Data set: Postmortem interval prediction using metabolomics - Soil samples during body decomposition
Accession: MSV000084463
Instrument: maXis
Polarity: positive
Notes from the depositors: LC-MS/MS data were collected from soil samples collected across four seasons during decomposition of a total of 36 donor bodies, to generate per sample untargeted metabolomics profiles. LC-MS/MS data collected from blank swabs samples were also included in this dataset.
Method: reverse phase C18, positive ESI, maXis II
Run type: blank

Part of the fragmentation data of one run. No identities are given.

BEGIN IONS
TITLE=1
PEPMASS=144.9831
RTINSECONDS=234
121.964 100
104.010 31
98.100 20
131.951 18
123.965 15
122.012 10
103.982 4
END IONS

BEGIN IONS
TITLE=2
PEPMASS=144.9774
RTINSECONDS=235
121.964 100
138.994 32
122.953 21
84.963 17
124.024 16
103.957 15
122.015 15
END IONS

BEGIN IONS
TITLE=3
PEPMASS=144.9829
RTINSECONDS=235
144.985 100
121.967 32
122.024 18
138.991 10
123.956 7
103.912 2
END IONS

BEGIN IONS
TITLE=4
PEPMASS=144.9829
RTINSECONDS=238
144.981 100
121.966 35
103.956 16
122.970 8
139.973 7
122.112 4
END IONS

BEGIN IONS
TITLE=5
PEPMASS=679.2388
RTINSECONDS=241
365.131 100
337.101 39
338.105 17
366.136 15
367.123 4
339.114 3
367.157 2
336.888 2
168.018 1
243.097 1
END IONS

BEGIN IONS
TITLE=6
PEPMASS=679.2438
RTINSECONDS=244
365.132 100
337.101 72
366.135 27
338.107 10
367.146 4
365.040 4
336.994 3
338.058 2
243.096 2
339.109 2
367.107 2
233.072 1
292.754 1
364.972 1
362.181 1
END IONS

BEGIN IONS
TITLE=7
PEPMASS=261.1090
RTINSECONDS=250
261.109 100
207.981 5
231.048 4
215.033 4
214.155 2
END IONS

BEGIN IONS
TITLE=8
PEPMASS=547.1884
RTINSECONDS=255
337.111 100
338.115 29
233.085 15
339.098 3
365.141 2
234.076 2
234.096 2
337.012 2
321.936 2
184.958 2
339.088 2
339.129 2
505.106 2
435.099 2
133.967 2
247.048 2
453.986 2
365.111 1
END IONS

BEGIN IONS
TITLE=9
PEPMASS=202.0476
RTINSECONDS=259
202.047 100
154.961 12
89.055 10
167.068 7
150.963 7
END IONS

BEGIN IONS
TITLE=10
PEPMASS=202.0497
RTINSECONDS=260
202.049 100
87.034 14
196.016 9
183.108 8
114.025 7
172.169 7
183.138 6
182.015 4
END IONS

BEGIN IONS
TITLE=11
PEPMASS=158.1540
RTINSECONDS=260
95.089 100
102.093 95
135.951 62
149.028 18
END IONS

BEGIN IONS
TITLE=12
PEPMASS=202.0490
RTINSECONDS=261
202.048 100
96.928 11
178.994 8
173.110 6
END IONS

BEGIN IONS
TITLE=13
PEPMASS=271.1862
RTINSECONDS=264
271.185 100
214.999 7
205.086 6
149.056 5
258.911 5
267.104 5
269.316 4
END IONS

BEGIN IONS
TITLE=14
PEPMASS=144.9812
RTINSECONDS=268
144.979 100
121.952 69
121.965 61
98.061 27
129.094 22
121.059 20
104.009 19
131.964 19
122.015 14
126.983 5
END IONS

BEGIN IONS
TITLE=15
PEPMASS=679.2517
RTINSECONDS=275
365.135 100
337.105 55
366.135 24
338.114 11
367.149 3
367.131 3
338.059 2
339.111 2
366.033 1
365.961 1
END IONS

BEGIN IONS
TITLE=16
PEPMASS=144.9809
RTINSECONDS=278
121.964 100
144.981 64
137.013 12
126.104 10
122.965 9
122.022 9
122.092 5
124.090 4
123.942 3
END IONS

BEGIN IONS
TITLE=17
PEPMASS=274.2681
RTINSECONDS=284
252.897 100
238.250 93
106.077 92
257.250 82
205.161 78
233.080 75
241.147 62
231.036 60
271.177 30
END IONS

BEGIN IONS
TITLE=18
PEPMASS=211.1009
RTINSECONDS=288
149.059 100
150.061 23
105.032 18
161.997 5
150.982 4
END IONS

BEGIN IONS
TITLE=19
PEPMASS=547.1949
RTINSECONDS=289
337.100 100
338.104 18
233.073 13
339.122 3
235.074 3
339.093 3
338.062 3
338.010 3
235.096 2
505.024 2
509.702 2
489.243 2
340.208 2
115.960 2
232.294 2
162.875 2
234.066 2
409.001 2
END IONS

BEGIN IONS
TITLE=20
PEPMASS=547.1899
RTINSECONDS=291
337.106 100
338.107 22
233.080 11
337.016 5
339.120 5
338.051 3
353.052 2
337.163 2
365.161 2
239.129 2
337.228 2
340.110 2
234.072 2
337.996 2
256.971 1
399.116 1
133.965 1
221.079 1
END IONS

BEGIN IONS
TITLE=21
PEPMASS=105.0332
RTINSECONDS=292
105.033 100
105.065 22
105.003 18
END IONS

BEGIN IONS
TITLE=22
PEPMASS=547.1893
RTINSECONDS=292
337.104 100
338.110 21
233.081 17
337.038 5
339.113 4
365.123 2
319.930 2
337.410 2
336.984 2
235.098 2
355.032 2
234.076 1
407.065 1
249.930 1
335.166 1
337.790 1
523.939 1
331.232 1
END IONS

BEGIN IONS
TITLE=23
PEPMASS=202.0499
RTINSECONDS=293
158.056 100
180.997 69
130.121 67
END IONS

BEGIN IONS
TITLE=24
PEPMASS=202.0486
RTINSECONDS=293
202.050 100
174.057 14
178.944 5
94.110 5
END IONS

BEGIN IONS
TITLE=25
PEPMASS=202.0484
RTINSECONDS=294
202.049 100
159.914 6
106.048 5
99.970 3
END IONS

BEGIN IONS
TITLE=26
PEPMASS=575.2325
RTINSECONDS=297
365.141 100
337.105 94
261.112 45
366.139 18
338.091 16
233.078 13
366.086 10
365.076 10
262.107 8
227.155 7
383.147 6
537.970 5
261.036 5
234.092 5
319.906 5
339.111 5
336.987 4
497.122 4
END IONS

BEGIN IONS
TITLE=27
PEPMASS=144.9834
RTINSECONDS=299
144.980 100
121.968 31
121.951 16
103.953 6
84.961 5
122.961 3
103.938 3
121.922 2
END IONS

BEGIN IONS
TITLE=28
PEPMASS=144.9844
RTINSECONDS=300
121.966 100
144.986 90
108.090 10
117.059 9
103.960 9
101.935 9
131.953 7
123.965 7
END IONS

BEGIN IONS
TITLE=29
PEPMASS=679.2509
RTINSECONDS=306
365.134 100
337.103 68
366.139 22
338.108 17
366.074 4
367.136 4
338.059 3
365.035 3
339.113 3
365.001 1
324.247 1
365.878 1
553.216 1
623.227 1
380.925 1
364.946 1
END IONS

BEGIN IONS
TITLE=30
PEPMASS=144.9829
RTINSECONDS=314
144.979 100
121.969 63
121.936 23
131.961 19
121.904 18
105.035 12
105.938 4
END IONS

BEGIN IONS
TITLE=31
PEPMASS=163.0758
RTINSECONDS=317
163.077 100
105.035 59
END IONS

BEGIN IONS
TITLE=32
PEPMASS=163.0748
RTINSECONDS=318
163.072 100
144.054 21
105.041 20
END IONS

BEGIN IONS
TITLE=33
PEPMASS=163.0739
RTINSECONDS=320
105.035 100
94.083 22
113.965 17
135.039 15
END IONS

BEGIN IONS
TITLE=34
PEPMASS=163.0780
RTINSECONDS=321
105.036 100
END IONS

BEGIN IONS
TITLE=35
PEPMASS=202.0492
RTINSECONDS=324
202.053 100
177.963 11
187.086 6
END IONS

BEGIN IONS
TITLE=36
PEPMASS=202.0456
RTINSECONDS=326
202.051 100
202.180 9
201.138 4
END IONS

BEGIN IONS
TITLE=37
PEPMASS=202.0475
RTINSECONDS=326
202.049 100
200.980 12
202.173 10
201.080 8
END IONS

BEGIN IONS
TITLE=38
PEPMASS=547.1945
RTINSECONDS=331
337.104 100
338.103 19
233.078 12
336.972 4
337.005 2
250.898 2
261.033 2
335.218 2
330.108 1
264.986 1
338.010 1
198.849 1
235.055 1
261.120 1
336.935 1
234.072 1
249.140 1
339.084 1
END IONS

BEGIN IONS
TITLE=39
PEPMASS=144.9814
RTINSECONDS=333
144.981 100
121.963 65
103.956 19
123.968 18
131.968 18
122.937 17
127.112 14
103.940 9
END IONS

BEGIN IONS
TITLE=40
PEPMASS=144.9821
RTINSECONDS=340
144.979 100
121.967 82
86.060 16
98.103 14
103.950 13
122.965 11
131.966 9
122.005 7
END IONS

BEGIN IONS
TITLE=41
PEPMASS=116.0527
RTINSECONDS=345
116.055 100
87.652 5
END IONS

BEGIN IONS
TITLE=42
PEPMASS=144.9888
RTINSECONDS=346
121.978 100
122.016 22
134.025 17
END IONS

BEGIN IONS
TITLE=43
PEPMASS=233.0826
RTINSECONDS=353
233.080 100
105.033 3
191.959 1
170.117 1
157.821 1
198.015 1
197.128 1
188.092 1
231.144 1
197.073 1
192.947 1
229.279 1
END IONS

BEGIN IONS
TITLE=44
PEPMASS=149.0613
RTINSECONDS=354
149.061 100
105.041 12
105.026 9
106.048 8
END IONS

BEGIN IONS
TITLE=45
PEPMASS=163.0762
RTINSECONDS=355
163.077 100
105.033 36
END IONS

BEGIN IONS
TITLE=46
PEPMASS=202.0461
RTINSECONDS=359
94.082 100
80.953 85
177.974 23
END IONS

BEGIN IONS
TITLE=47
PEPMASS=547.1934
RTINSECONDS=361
337.104 100
338.109 16
233.077 11
336.991 3
181.054 2
339.112 2
235.077 2
336.913 2
191.065 2
406.855 2
418.962 2
426.482 2
406.977 1
227.925 1
249.895 1
368.241 1
234.068 1
505.291 1
END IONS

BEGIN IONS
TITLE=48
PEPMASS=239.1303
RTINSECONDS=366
163.068 100
117.051 25
117.092 19
105.033 18
164.088 13
163.030 12
97.097 12
182.967 10
END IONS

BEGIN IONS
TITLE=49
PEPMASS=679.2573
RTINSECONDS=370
365.135 100
337.103 48
366.135 16
338.105 14
367.143 6
338.055 2
339.098 2
366.054 2
336.994 2
339.127 1
366.017 1
336.964 1
244.100 1
338.019 1
243.095 1
END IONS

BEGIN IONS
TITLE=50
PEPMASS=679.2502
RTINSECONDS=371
365.137 100
337.105 45
366.142 22
338.104 11
367.140 2
80.104 1
128.951 1
367.039 1
261.109 1
339.100 1
END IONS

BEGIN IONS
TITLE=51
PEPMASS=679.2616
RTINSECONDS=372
365.138 100
337.104 55
366.140 21
338.105 9
365.014 2
367.132 2
366.046 2
337.209 1
364.826 1
676.469 1
200.953 1
368.321 1
395.002 1
END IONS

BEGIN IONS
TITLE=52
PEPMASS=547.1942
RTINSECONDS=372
337.106 100
338.106 21
233.080 14
337.045 13
234.086 4
339.116 4
233.009 4
227.049 4
338.027 3
513.261 3
526.998 3
366.162 3
507.084 3
336.033 2
332.043 2
356.121 2
261.097 2
336.651 2
END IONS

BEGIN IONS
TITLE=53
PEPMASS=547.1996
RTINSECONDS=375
337.102 100
338.105 46
233.078 14
337.046 13
336.988 5
337.958 5
234.059 5
234.081 4
336.912 4
273.292 4
335.970 3
150.064 3
149.057 3
418.967 3
336.179 2
365.125 2
373.069 2
406.021 2
END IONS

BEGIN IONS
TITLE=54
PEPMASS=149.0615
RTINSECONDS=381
105.023 100
105.038 100
END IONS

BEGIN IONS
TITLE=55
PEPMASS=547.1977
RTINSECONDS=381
337.105 100
338.112 26
233.080 15
337.026 4
165.096 2
336.996 2
234.080 2
236.017 2
381.113 2
233.007 2
527.041 2
215.037 2
339.107 2
307.056 2
526.976 2
229.912 2
246.163 1
365.144 1
END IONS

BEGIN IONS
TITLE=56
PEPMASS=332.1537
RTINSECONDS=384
149.061 100
150.060 18
148.990 6
191.137 6
316.118 6
151.095 6
330.339 5
149.010 5
315.115 3
315.041 3
120.032 3
106.102 2
150.821 2
END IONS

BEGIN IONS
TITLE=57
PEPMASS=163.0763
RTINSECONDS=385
163.076 100
105.026 12
END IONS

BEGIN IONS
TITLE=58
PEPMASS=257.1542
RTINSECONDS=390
257.157 100
113.069 30
225.125 21
95.081 17
157.116 15
163.069 13
238.189 12
248.966 6
END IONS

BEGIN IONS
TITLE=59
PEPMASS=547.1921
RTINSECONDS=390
337.107 100
338.113 21
233.084 16
233.064 10
337.035 5
261.119 4
232.981 4
336.981 3
339.112 3
339.070 2
342.879 2
337.963 2
336.952 2
344.037 2
365.119 1
287.993 1
340.682 1
END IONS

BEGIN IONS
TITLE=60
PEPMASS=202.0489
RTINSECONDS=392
202.049 100
200.102 14
183.083 10
END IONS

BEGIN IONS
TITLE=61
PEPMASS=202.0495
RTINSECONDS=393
183.107 100
END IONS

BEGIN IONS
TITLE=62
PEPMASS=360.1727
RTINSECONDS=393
163.071 100
105.037 35
164.085 21
343.162 20
163.021 16
106.037 13
233.071 12
339.038 12
303.123 8
166.102 4
END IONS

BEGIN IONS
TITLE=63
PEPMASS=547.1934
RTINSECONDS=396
337.106 100
233.080 18
338.116 12
234.073 7
432.960 4
261.076 4
297.074 3
247.943 2
265.140 2
167.087 2
545.327 2
336.945 2
416.916 2
538.669 2
391.972 2
335.209 2
435.075 2
235.108 1
END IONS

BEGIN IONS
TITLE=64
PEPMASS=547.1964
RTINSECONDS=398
337.107 100
338.106 19
233.077 14
339.112 6
337.030 5
337.013 4
395.124 2
261.110 2
303.131 2
344.987 2
443.253 2
237.119 2
196.812 2
343.036 2
275.139 2
336.971 2
365.084 2
465.046 2
END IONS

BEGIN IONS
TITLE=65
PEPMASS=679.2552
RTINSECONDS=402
365.135 100
337.103 46
366.144 23
338.109 7
365.017 3
368.135 2
367.127 2
244.108 1
241.973 1
226.937 1
222.175 1
364.303 1
326.770 1
366.055 1
339.081 1
339.104 1
END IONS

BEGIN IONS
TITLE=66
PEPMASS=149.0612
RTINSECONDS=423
149.061 100
105.030 28
END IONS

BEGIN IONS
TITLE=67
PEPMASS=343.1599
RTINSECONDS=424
163.077 100
164.081 24
105.034 15
164.063 13
163.012 5
217.082 5
341.216 4
277.261 4
306.087 3
273.176 2
201.128 2
END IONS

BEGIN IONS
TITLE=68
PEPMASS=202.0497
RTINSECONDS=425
202.050 100
178.944 18
124.125 8
END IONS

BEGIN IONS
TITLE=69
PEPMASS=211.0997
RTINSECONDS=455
149.059 100
149.035 12
END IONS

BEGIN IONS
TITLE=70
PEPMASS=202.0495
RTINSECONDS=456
202.051 100
116.036 15
160.948 12
175.092 9
END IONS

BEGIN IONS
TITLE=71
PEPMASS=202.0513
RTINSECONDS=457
202.048 100
134.045 15
187.099 13
162.045 11
END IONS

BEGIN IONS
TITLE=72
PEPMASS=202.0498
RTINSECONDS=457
202.050 100
106.043 6
END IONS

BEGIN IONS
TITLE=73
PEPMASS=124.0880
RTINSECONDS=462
124.088 100
123.960 13
124.275 4
END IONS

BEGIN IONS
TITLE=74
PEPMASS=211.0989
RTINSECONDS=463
149.061 100
105.033 31
193.121 15
149.030 14
END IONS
